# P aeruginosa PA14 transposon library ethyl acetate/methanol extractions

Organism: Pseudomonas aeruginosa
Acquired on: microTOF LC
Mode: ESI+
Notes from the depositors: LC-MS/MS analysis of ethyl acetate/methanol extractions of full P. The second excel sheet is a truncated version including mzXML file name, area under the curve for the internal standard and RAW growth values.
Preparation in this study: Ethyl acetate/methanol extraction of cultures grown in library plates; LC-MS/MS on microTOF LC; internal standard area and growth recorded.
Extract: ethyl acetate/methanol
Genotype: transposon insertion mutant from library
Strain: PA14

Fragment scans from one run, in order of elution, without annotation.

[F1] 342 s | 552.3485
strong (>30%): 185.015 263.041 331.142 357.184 409.290 437.197
medium (5-30%): 98.975 211.128 273.137 409.173

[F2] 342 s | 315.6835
strong (>30%): 146.065 174.059 175.064 186.053 188.072
medium (5-30%): 147.072 162.052 189.072 202.090 296.319

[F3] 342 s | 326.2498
strong (>30%): 159.068 326.246
medium (5-30%): 172.073 184.075 185.084 189.042 203.091 245.106 255.123 273.137

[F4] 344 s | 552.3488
strong (>30%): 211.129 357.185 385.223 409.292
medium (5-30%): 171.144 255.121 263.040 273.133 305.119 425.258

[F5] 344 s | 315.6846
strong (>30%): 175.064 186.058 188.069 245.109
medium (5-30%): 146.058 162.054 176.068 189.080 268.208 273.144

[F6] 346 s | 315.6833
strong (>30%): 175.060 188.067
medium (5-30%): 133.066 146.067 173.082 174.050 189.074 202.084 214.088 221.097

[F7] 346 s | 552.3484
strong (>30%): 357.191 385.215 409.290
medium (5-30%): 185.016 211.128 221.119 239.157 287.115 291.143 305.125

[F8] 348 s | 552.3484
strong (>30%): 211.128 357.187 409.291
medium (5-30%): 163.143 187.056 239.161 273.136 317.127 385.217 410.286

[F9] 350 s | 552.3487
strong (>30%): 211.129 263.114 357.182 409.293
medium (5-30%): 85.031 181.151 277.129 305.122 385.214 409.170

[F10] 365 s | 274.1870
strong (>30%): 274.184
medium (5-30%): 159.065 175.067 188.062 215.106 245.112 248.025 258.182 259.186 272.206

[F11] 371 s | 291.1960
strong (>30%): 175.061 176.065 188.069 288.192 289.196
medium (5-30%): 146.063 147.069 159.072 184.079 189.071

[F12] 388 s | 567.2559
strong (>30%): 294.063
medium (5-30%): 139.107 266.066 270.184 277.087 282.278 286.182 295.067 564.374 567.251

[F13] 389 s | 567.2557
strong (>30%): 294.062 567.248
medium (5-30%): 107.078 149.130 282.139 283.283 286.181 287.183 295.061 495.788

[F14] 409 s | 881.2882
strong (>30%): 172.116 471.104 473.102
medium (5-30%): 116.055 128.147 286.036 472.104 474.105 475.100

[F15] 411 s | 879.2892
strong (>30%): 471.104
medium (5-30%): 116.058 172.116 472.116 473.104 474.093 475.092
weak (<5%): 128.149 294.182 750.042

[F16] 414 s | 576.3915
strong (>30%): 89.061 133.092 274.104 283.254 287.183 288.199 289.207 462.051 537.302 538.304

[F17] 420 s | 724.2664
strong (>30%): 683.234 685.229 685.440 686.445
medium (5-30%): 361.043 667.205 684.241 686.237
weak (<5%): 333.028 415.105

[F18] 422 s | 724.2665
strong (>30%): 683.237 685.439 686.442
medium (5-30%): 667.215 684.240 685.235 686.240
weak (<5%): 333.034 607.388

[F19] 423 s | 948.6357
strong (>30%): 286.182 288.198
medium (5-30%): 287.186 289.200

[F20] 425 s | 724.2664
strong (>30%): 683.234 685.437 686.441
medium (5-30%): 495.262 667.202 684.243 685.229 686.227

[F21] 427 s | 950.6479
strong (>30%): 286.180 288.196
medium (5-30%): 287.184 289.197

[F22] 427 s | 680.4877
strong (>30%): 439.194 495.267 496.263 551.330 552.327 607.392
medium (5-30%): 383.137 440.198 497.262 663.452

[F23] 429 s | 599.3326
strong (>30%): 599.328
medium (5-30%): 209.090 212.087 258.062 286.182 309.126 332.109 376.318 555.671 595.381

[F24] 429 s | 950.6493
strong (>30%): 286.181 288.196
medium (5-30%): 287.184 289.199

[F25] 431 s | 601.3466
strong (>30%): 599.330 601.340
medium (5-30%): 267.902 286.180
weak (<5%): 348.892 407.171 517.364 572.428

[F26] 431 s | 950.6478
strong (>30%): 286.181 288.196
medium (5-30%): 287.183 289.199

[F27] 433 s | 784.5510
strong (>30%): 122.097
medium (5-30%): 86.106 104.065 123.102 124.084 495.260 496.270 607.386
weak (<5%): 361.395 663.436

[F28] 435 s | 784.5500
strong (>30%): 122.098
medium (5-30%): 123.095 124.088 449.193 495.266 496.260 506.274 551.314 685.457
weak (<5%): 273.059

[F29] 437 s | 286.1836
strong (>30%): 186.054
medium (5-30%): 133.055 147.058 159.066 162.059 175.060 177.064 188.063 189.082 196.082

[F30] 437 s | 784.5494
strong (>30%): 122.097
medium (5-30%): 123.096 124.088 439.208 495.260 496.297 551.326 663.466
weak (<5%): 212.105 363.178
